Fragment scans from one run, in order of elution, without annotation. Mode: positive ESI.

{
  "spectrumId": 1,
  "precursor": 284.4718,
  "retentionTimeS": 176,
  "x": [70.0315, 83.0292, 84.0497, 92.0194, 93.0146, 95.0307, 98.9464, 108.0166, 110.0437, 111.0464, 112.0593, 115.0592, 130.9752, 138.0419, 139.0477, 143.0583, 152.0482, 155.9896, 156.0540, 157.0576, 162.0801, 166.0384, 169.0766, 185.0836, 191.1088, 194.0714, 207.1068, 211.1015, 212.1037, 217.0914, 228.1281, 231.1086, 232.1081, 235.1034, 236.1041, 253.1145],
  "abundance": [15, 4, 3, 5, 4, 4, 3, 12, 100, 7, 6, 5, 2, 3, 2, 2, 8, 8, 45, 4, 9, 4, 7, 10, 2, 3, 11, 40, 2, 9, 9, 5, 3, 29, 3, 7]
}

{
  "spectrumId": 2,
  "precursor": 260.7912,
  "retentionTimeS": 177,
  "x": [70.0332, 83.0287, 84.0492, 93.0145, 95.0317, 98.9463, 110.0438, 111.0475, 112.0596, 113.0435, 116.9591, 120.0549, 125.0489, 130.9750, 134.9728, 138.0418, 140.0570, 148.9887, 156.0538, 157.0841, 158.9738, 162.0810, 166.0394, 176.9870, 195.0011, 196.9951, 200.9728, 204.1109, 207.1048, 215.0064, 217.0885, 231.1076, 232.1047, 235.1042, 249.1317, 253.1147],
  "abundance": [18, 11, 5, 7, 7, 92, 100, 11, 7, 3, 40, 6, 4, 12, 11, 4, 3, 10, 39, 4, 7, 15, 5, 12, 4, 4, 3, 4, 10, 8, 9, 4, 4, 24, 4, 5]
}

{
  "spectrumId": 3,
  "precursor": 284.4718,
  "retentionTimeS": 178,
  "x": [70.0317, 83.0291, 84.0502, 92.0183, 93.0147, 95.0304, 108.0159, 110.0435, 111.0467, 112.0593, 115.0596, 125.0453, 129.0769, 138.0407, 150.0803, 152.0480, 155.9886, 156.0540, 157.0568, 162.0811, 166.0382, 167.0720, 169.0752, 185.0832, 194.0732, 207.1071, 211.1012, 212.1040, 217.0926, 228.1292, 231.1082, 232.1082, 235.1024, 236.1049, 249.1298, 253.1153],
  "abundance": [12, 3, 2, 3, 4, 3, 7, 100, 6, 4, 4, 2, 2, 3, 2, 7, 4, 39, 5, 7, 5, 3, 9, 7, 3, 10, 50, 5, 7, 13, 6, 3, 27, 3, 4, 6]
}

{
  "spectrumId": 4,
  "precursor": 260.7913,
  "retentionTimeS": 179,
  "x": [70.0313, 71.0340, 83.0302, 95.0306, 98.9462, 99.9491, 104.0377, 110.0436, 111.0501, 112.0601, 113.0440, 116.9584, 125.0506, 130.9776, 134.9720, 138.0435, 139.9776, 140.0559, 148.9884, 155.0699, 156.0550, 157.0570, 157.0890, 158.9729, 160.9675, 162.0806, 166.0392, 176.9849, 189.0952, 195.0000, 195.0719, 196.9896, 207.1072, 215.0059, 217.0914, 235.1031],
  "abundance": [19, 5, 8, 9, 96, 6, 5, 100, 12, 17, 5, 39, 5, 11, 22, 4, 5, 5, 7, 4, 34, 4, 4, 18, 5, 23, 5, 11, 4, 9, 4, 6, 10, 5, 9, 21]
}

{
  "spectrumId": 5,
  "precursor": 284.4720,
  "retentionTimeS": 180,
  "x": [70.0316, 83.0297, 84.0489, 92.0201, 95.0303, 108.0163, 110.0437, 111.0466, 112.0593, 115.0594, 138.0427, 140.0555, 141.0781, 152.0486, 155.9891, 156.0542, 157.0577, 162.0807, 166.0397, 169.0805, 176.0993, 185.0828, 194.0714, 207.1052, 211.1017, 212.1045, 217.0926, 228.1276, 229.1308, 231.1058, 232.1080, 235.1031, 236.1069, 249.1278, 253.1144, 266.1615],
  "abundance": [22, 7, 4, 3, 5, 6, 100, 6, 6, 5, 5, 3, 3, 6, 7, 53, 4, 10, 8, 8, 3, 10, 3, 7, 45, 6, 6, 16, 3, 7, 3, 33, 4, 3, 10, 3]
}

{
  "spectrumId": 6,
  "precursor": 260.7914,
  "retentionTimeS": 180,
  "x": [70.0317, 83.0280, 95.0309, 98.9465, 99.9478, 104.0380, 110.0435, 111.0469, 112.0587, 116.9589, 130.9765, 134.9712, 139.0714, 139.9780, 140.0571, 148.9873, 152.9850, 156.0538, 157.0856, 158.9748, 162.0810, 166.0390, 167.0033, 176.0014, 176.9890, 178.9803, 190.0761, 194.9993, 195.0676, 196.9923, 207.1075, 215.0039, 217.0929, 235.1035, 235.9832, 249.1318],
  "abundance": [9, 8, 8, 100, 6, 4, 89, 10, 7, 29, 12, 16, 4, 7, 5, 10, 4, 45, 5, 5, 12, 8, 6, 4, 10, 6, 7, 8, 4, 5, 14, 6, 8, 26, 4, 5]
}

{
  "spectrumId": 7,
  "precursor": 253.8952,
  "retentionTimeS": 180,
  "x": [70.0315, 83.0327, 84.0494, 93.0152, 95.0291, 98.9465, 110.0439, 111.0475, 112.0590, 116.9596, 120.0536, 129.0777, 130.0800, 130.9780, 132.9324, 134.9684, 148.9900, 150.9465, 155.9506, 156.0548, 157.0582, 162.0816, 167.0929, 168.0941, 172.9203, 173.9662, 176.0984, 183.1276, 195.0947, 197.1085, 215.0046, 231.1093, 232.1074, 235.1010, 249.1208],
  "abundance": [21, 5, 17, 4, 4, 10, 100, 9, 11, 7, 3, 18, 5, 10, 7, 3, 5, 6, 5, 41, 4, 4, 3, 3, 4, 4, 7, 6, 8, 10, 3, 17, 3, 5, 6]
}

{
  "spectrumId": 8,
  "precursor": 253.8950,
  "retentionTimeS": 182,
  "x": [70.0319, 81.0127, 83.0283, 84.0488, 93.0141, 95.0302, 98.0318, 98.9460, 110.0436, 111.0459, 112.0603, 115.0589, 116.9604, 129.0759, 130.9723, 132.9325, 134.9707, 148.9913, 150.9470, 155.9515, 156.0547, 157.0868, 162.0795, 167.0011, 176.0991, 177.0981, 183.1296, 194.1071, 195.0653, 195.0925, 197.1064, 203.1121, 221.1241, 231.1058, 235.1009, 249.1185],
  "abundance": [33, 3, 9, 26, 6, 7, 3, 20, 100, 4, 9, 5, 8, 16, 4, 9, 4, 5, 3, 4, 45, 4, 5, 4, 12, 4, 5, 7, 4, 7, 5, 4, 6, 25, 3, 5]
}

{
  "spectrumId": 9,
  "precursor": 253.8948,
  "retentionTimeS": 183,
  "x": [70.0319, 71.0352, 83.0312, 84.0492, 93.0149, 95.0297, 96.0524, 98.0271, 98.9461, 110.0433, 111.0464, 112.0003, 112.0578, 125.0425, 129.0755, 130.0785, 130.9763, 132.9335, 150.9465, 156.0540, 162.0796, 165.1120, 173.9385, 173.9649, 176.0995, 192.0970, 194.1083, 195.0698, 195.0964, 197.1095, 221.1216, 231.1077, 232.1060, 235.1039, 238.1513, 249.1198],
  "abundance": [22, 3, 6, 32, 3, 4, 2, 2, 9, 100, 14, 3, 6, 4, 10, 3, 7, 3, 4, 45, 5, 3, 3, 7, 11, 3, 3, 3, 4, 2, 4, 24, 4, 3, 4, 8]
}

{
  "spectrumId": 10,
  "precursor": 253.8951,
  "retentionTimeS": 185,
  "x": [70.0317, 84.0498, 95.0307, 98.9464, 110.0436, 111.0453, 112.0593, 116.9577, 129.0770, 130.9769, 132.9346, 138.0408, 139.0608, 148.9884, 150.9453, 151.0981, 155.9510, 156.0537, 157.0596, 166.0412, 173.9618, 176.0972, 177.0974, 178.1147, 178.9802, 183.1315, 195.0953, 197.1105, 204.0928, 217.0931, 221.1237, 231.1067, 232.1097, 237.1156, 238.1488, 249.1210],
  "abundance": [33, 24, 7, 11, 100, 9, 11, 3, 20, 6, 8, 4, 3, 5, 7, 4, 3, 33, 4, 3, 4, 11, 3, 3, 4, 4, 10, 6, 3, 4, 3, 30, 5, 3, 3, 4]
}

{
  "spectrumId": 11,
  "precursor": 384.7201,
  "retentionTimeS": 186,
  "x": [70.0322, 84.0131, 84.0489, 86.0649, 95.0296, 110.0433, 111.0465, 112.0590, 120.0544, 127.0603, 129.0777, 130.0243, 130.9779, 148.9909, 152.1196, 155.0665, 156.0546, 166.0383, 176.0960, 183.1290, 191.0035, 209.1195, 226.1389, 231.1095, 232.1114, 238.1506, 251.1411, 254.1479, 277.1296, 288.1047, 303.1157, 305.1218, 319.0350, 335.2023, 373.1803, 382.2487],
  "abundance": [29, 19, 13, 21, 9, 100, 7, 16, 18, 6, 31, 13, 10, 9, 7, 9, 13, 8, 8, 21, 15, 7, 9, 80, 12, 9, 11, 22, 7, 8, 8, 10, 10, 9, 7, 7]
}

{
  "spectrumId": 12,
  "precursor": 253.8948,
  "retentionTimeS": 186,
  "x": [70.0315, 83.0280, 84.0493, 85.0525, 86.0653, 93.0134, 95.0294, 98.9455, 110.0431, 112.0603, 112.9625, 115.0605, 116.9580, 121.0124, 122.0439, 129.0771, 130.0763, 132.9337, 137.0503, 138.0417, 148.9878, 150.9435, 156.0541, 157.0538, 159.0682, 162.0795, 173.9640, 174.0910, 176.0972, 183.1275, 195.0949, 197.1094, 221.1163, 231.1098, 232.1073, 249.1191],
  "abundance": [30, 7, 28, 3, 3, 8, 4, 6, 100, 8, 4, 6, 8, 4, 3, 12, 3, 4, 3, 4, 6, 4, 46, 3, 3, 4, 4, 4, 18, 5, 9, 7, 3, 22, 4, 5]
}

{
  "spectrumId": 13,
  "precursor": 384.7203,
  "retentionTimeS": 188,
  "x": [70.0308, 84.0509, 86.0688, 95.0291, 98.9448, 101.0407, 110.0434, 111.0411, 112.0585, 129.0778, 130.9780, 138.0434, 147.0525, 148.9901, 152.1206, 156.0534, 176.0986, 183.1302, 186.0679, 191.0030, 207.1056, 231.1087, 232.1105, 238.1181, 238.1475, 246.1476, 253.1530, 254.1458, 266.1472, 271.1734, 319.0993, 321.0339, 335.2054, 345.1905, 365.2155, 382.2483],
  "abundance": [30, 16, 8, 8, 7, 11, 100, 7, 13, 43, 15, 8, 8, 14, 7, 7, 15, 24, 13, 9, 6, 59, 9, 6, 12, 8, 10, 8, 6, 13, 7, 7, 12, 6, 13, 7]
}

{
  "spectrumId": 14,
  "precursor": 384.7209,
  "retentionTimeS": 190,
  "x": [70.0319, 72.0469, 84.0141, 110.0434, 112.0594, 116.0432, 120.0526, 129.0767, 130.0247, 130.9764, 148.9880, 155.0686, 156.0545, 156.1155, 157.1178, 178.0994, 179.1033, 183.1290, 184.1317, 191.0032, 196.1113, 205.1130, 206.1153, 223.1274, 227.0842, 231.1080, 235.1051, 237.1174, 238.1487, 246.1473, 248.0986, 251.1417, 254.1451, 271.1748, 308.6781, 365.2145],
  "abundance": [6, 3, 3, 12, 2, 2, 1, 3, 2, 2, 3, 2, 2, 16, 2, 22, 2, 22, 1, 2, 2, 100, 10, 2, 2, 10, 1, 1, 2, 3, 1, 2, 2, 1, 1, 2]
}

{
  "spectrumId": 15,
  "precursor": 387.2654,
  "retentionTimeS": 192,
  "x": [70.0313, 84.0135, 84.0493, 86.0655, 110.0445, 111.0473, 112.0607, 129.0767, 130.0256, 130.9749, 141.0776, 148.9893, 155.0699, 156.0547, 157.0851, 159.0694, 162.0803, 176.0990, 178.1002, 179.0998, 183.1285, 184.1315, 196.1088, 205.1130, 206.1149, 207.1127, 209.1247, 211.1245, 231.1077, 232.1097, 235.1016, 237.1175, 238.1473, 253.1578, 254.1463, 335.2081],
  "abundance": [5, 3, 3, 2, 14, 2, 2, 4, 1, 1, 1, 2, 2, 3, 1, 1, 1, 2, 23, 2, 2, 1, 1, 100, 9, 2, 1, 1, 13, 2, 2, 2, 2, 2, 2, 2]
}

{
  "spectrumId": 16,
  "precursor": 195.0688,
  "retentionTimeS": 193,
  "x": [69.0110, 70.0319, 72.0463, 81.0130, 82.0208, 83.0295, 98.0312, 109.0114, 110.0435, 111.0273, 111.0467, 123.0166, 124.0854, 132.9347, 138.0418, 139.0453, 142.9315, 150.9465, 154.0505, 169.1123, 195.0687],
  "abundance": [2, 5, 1, 2, 1, 9, 4, 5, 29, 3, 1, 16, 2, 3, 100, 5, 2, 2, 3, 1, 24]
}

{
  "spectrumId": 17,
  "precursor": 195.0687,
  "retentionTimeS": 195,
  "x": [69.0114, 70.0314, 72.9054, 81.0130, 83.0288, 90.9178, 98.0303, 109.0110, 110.0436, 111.0277, 111.0482, 114.9206, 123.0170, 124.0200, 124.0863, 132.9333, 138.0417, 139.0448, 150.9457, 154.0502, 169.1134, 195.0683],
  "abundance": [2, 3, 1, 1, 9, 1, 3, 4, 28, 2, 1, 1, 17, 1, 3, 5, 100, 3, 3, 7, 2, 24]
}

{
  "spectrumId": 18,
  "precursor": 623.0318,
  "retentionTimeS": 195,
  "x": [125.9650, 269.9243, 287.9352, 289.9307, 291.9270, 311.9372, 329.9481, 331.9429, 333.9395, 351.9516, 353.9479, 373.9569, 393.9635, 413.9702, 415.9668, 455.9819, 457.9783, 475.9895, 477.9851, 478.9818, 540.0036, 541.0062, 558.0143, 623.0310],
  "abundance": [4, 5, 5, 7, 4, 4, 5, 13, 4, 10, 6, 5, 23, 16, 14, 21, 6, 24, 39, 4, 100, 9, 32, 90]
}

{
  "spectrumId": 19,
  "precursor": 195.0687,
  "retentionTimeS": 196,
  "x": [69.0116, 70.0316, 72.0472, 72.9053, 81.0119, 82.0212, 83.0291, 93.0142, 97.0096, 98.0299, 100.0466, 109.0114, 110.0434, 111.0291, 111.0461, 123.0165, 124.0863, 132.9336, 138.0419, 139.0436, 141.1166, 142.9264, 150.9457, 153.0419, 154.0509, 195.0687],
  "abundance": [3, 5, 1, 1, 2, 1, 9, 1, 1, 5, 2, 4, 33, 2, 1, 20, 2, 4, 100, 5, 2, 1, 2, 1, 6, 26]
}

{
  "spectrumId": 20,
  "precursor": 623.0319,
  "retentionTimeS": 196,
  "x": [125.9662, 269.9236, 274.9186, 287.9351, 289.9315, 290.9153, 291.9264, 311.9363, 329.9478, 331.9441, 333.9389, 351.9507, 353.9451, 373.9574, 391.9669, 393.9634, 395.9604, 413.9705, 415.9655, 455.9822, 457.9783, 475.9894, 477.9853, 478.9841, 540.0039, 541.0059, 558.0155, 623.0314],
  "abundance": [4, 5, 3, 4, 7, 5, 4, 4, 4, 13, 4, 8, 5, 5, 4, 25, 5, 16, 14, 20, 7, 22, 35, 3, 100, 9, 29, 80]
}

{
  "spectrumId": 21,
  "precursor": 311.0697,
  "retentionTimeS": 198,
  "x": [65.0048, 92.0194, 93.0246, 108.0165, 109.0194, 110.0325, 124.0247, 125.0321, 126.0408, 127.0245, 141.0291, 154.0385, 155.0455, 155.9887, 156.0542, 156.9918, 157.0264, 157.0571, 157.9850, 173.0375, 174.0403, 218.0053, 230.0631, 245.0878, 246.0906, 311.0694],
  "abundance": [1, 15, 1, 42, 3, 1, 1, 1, 2, 5, 5, 12, 7, 36, 100, 2, 2, 6, 1, 11, 1, 9, 6, 12, 1, 14]
}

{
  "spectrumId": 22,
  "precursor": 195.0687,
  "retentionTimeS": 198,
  "x": [68.0035, 69.0107, 70.0308, 70.9249, 72.9037, 81.0134, 83.0290, 93.0150, 98.0305, 108.0284, 109.0114, 110.0437, 111.0275, 111.0461, 123.0169, 124.0864, 132.9328, 138.0414, 139.0443, 142.9306, 150.9468, 154.0512, 169.1119, 173.9623, 195.0687],
  "abundance": [1, 3, 2, 1, 1, 1, 10, 1, 3, 1, 2, 35, 2, 2, 14, 2, 4, 100, 3, 1, 5, 5, 2, 1, 24]
}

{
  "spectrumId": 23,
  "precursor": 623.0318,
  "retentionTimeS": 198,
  "x": [125.9653, 155.9888, 156.0541, 269.9239, 287.9353, 289.9302, 290.9160, 291.9271, 309.9402, 311.0696, 311.9376, 312.0718, 313.0680, 329.9481, 331.9435, 333.9402, 351.9502, 353.9482, 371.9590, 373.9580, 393.9635, 395.9597, 411.9734, 413.9697, 415.9667, 455.9829, 457.9788, 475.9901, 477.9847, 478.9837, 540.0032, 541.0051, 558.0141, 623.0314],
  "abundance": [4, 9, 11, 4, 4, 8, 4, 4, 3, 100, 4, 12, 5, 5, 12, 4, 9, 5, 3, 5, 21, 4, 4, 14, 11, 19, 7, 20, 34, 3, 95, 8, 29, 76]
}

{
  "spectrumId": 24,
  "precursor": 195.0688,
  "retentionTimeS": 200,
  "x": [69.0121, 70.0319, 70.9252, 72.9045, 81.0133, 83.0285, 93.0144, 95.0310, 98.0298, 109.0117, 110.0156, 110.0434, 111.0275, 123.0164, 124.0866, 132.9334, 136.0234, 138.0416, 139.0455, 142.9285, 150.9447, 151.0697, 154.0504, 169.1112, 180.0459, 195.0685],
  "abundance": [2, 3, 2, 2, 2, 10, 2, 1, 3, 4, 1, 34, 2, 16, 3, 4, 1, 100, 5, 2, 5, 1, 5, 2, 1, 26]
}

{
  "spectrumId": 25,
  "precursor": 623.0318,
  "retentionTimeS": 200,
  "x": [125.9655, 155.9894, 156.0540, 245.0883, 269.9237, 274.9187, 287.9362, 289.9312, 290.9165, 291.9279, 309.9421, 311.0696, 311.9368, 312.0729, 313.0670, 329.9477, 331.9439, 333.9399, 349.9567, 351.9516, 353.9467, 373.9568, 393.9636, 395.9584, 413.9706, 415.9652, 455.9812, 457.9788, 475.9894, 477.9850, 478.9806, 540.0033, 541.0063, 558.0145, 559.0167, 623.0307],
  "abundance": [3, 10, 12, 5, 4, 3, 5, 8, 5, 5, 3, 100, 4, 13, 4, 4, 13, 4, 3, 8, 5, 4, 23, 4, 15, 13, 20, 7, 21, 35, 3, 91, 8, 31, 3, 77]
}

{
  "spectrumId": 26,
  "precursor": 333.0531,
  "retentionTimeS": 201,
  "x": [70.0311, 84.0478, 86.0653, 98.9479, 110.0434, 116.9590, 120.0537, 130.9765, 148.9908, 155.9886, 156.0545, 174.0406, 176.0966, 177.0298, 192.0911, 195.0664, 202.0254, 207.1093, 211.1288, 235.1022, 291.0775, 303.1141, 333.0535],
  "abundance": [13, 6, 9, 10, 41, 6, 6, 10, 5, 8, 20, 6, 9, 7, 6, 8, 7, 7, 5, 6, 6, 8, 100]
}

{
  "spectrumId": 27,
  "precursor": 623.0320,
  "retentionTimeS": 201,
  "x": [269.9228, 287.9352, 289.9314, 290.9148, 291.9256, 311.0696, 329.9471, 331.9438, 333.9397, 351.9511, 353.9471, 373.9545, 393.9638, 413.9702, 415.9666, 455.9829, 457.9782, 475.9891, 477.9852, 478.9774, 540.0032, 541.0050, 558.0145, 559.0173, 623.0302],
  "abundance": [5, 5, 7, 5, 4, 20, 5, 13, 3, 9, 6, 5, 23, 16, 14, 21, 7, 24, 36, 4, 100, 10, 34, 4, 84]
}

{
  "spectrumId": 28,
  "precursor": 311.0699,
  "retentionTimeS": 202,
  "x": [65.0051, 80.0178, 92.0193, 93.0239, 98.9456, 108.0165, 109.0194, 110.0334, 124.0246, 126.0401, 127.0242, 140.0222, 141.0289, 154.0380, 155.0453, 155.9889, 156.0541, 157.0256, 157.0570, 173.0372, 174.0419, 218.0055, 230.0644, 245.0880, 311.0699],
  "abundance": [2, 1, 19, 3, 1, 47, 3, 2, 2, 2, 5, 1, 4, 15, 7, 30, 100, 4, 6, 12, 1, 7, 6, 8, 9]
}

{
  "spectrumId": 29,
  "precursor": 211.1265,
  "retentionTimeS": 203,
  "x": [68.0145, 70.0318, 72.0112, 80.0149, 81.0126, 82.0209, 82.0340, 83.0286, 86.0654, 93.0165, 95.0298, 96.0527, 97.0422, 98.0309, 108.0529, 110.0438, 111.0483, 112.0588, 114.0648, 122.0561, 125.0469, 127.0627, 130.9781, 138.1039, 139.1034, 152.0450, 153.0429, 154.0502, 155.1333, 156.0528, 162.0815, 183.1295, 194.0958, 211.1267],
  "abundance": [3, 46, 5, 3, 5, 3, 4, 16, 12, 7, 7, 3, 3, 27, 3, 100, 4, 3, 14, 3, 4, 4, 3, 17, 3, 3, 4, 28, 7, 9, 4, 11, 3, 17]
}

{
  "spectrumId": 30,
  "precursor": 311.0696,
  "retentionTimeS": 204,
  "x": [65.0044, 70.0322, 80.0167, 83.0282, 84.0494, 86.0653, 92.0193, 93.0278, 98.0293, 98.9467, 108.0164, 109.0212, 110.0413, 115.0580, 124.0268, 127.0247, 140.0184, 141.0298, 154.0384, 155.0475, 155.9886, 156.0543, 156.9910, 157.0283, 157.0560, 173.0366, 210.0367, 210.0726, 218.0049, 230.0630, 231.1070, 232.1100, 238.0684, 245.0873, 246.0847, 311.0680],
  "abundance": [3, 2, 2, 2, 3, 2, 15, 3, 2, 4, 43, 4, 7, 2, 3, 4, 2, 7, 15, 8, 31, 100, 2, 2, 6, 12, 2, 2, 7, 6, 4, 2, 2, 9, 2, 13]
}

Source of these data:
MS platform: impact HD
Preparation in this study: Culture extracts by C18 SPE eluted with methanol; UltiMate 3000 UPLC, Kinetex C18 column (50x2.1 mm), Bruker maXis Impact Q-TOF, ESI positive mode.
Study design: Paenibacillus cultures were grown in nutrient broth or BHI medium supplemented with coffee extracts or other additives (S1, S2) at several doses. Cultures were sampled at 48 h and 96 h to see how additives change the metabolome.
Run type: pooled QC
Project: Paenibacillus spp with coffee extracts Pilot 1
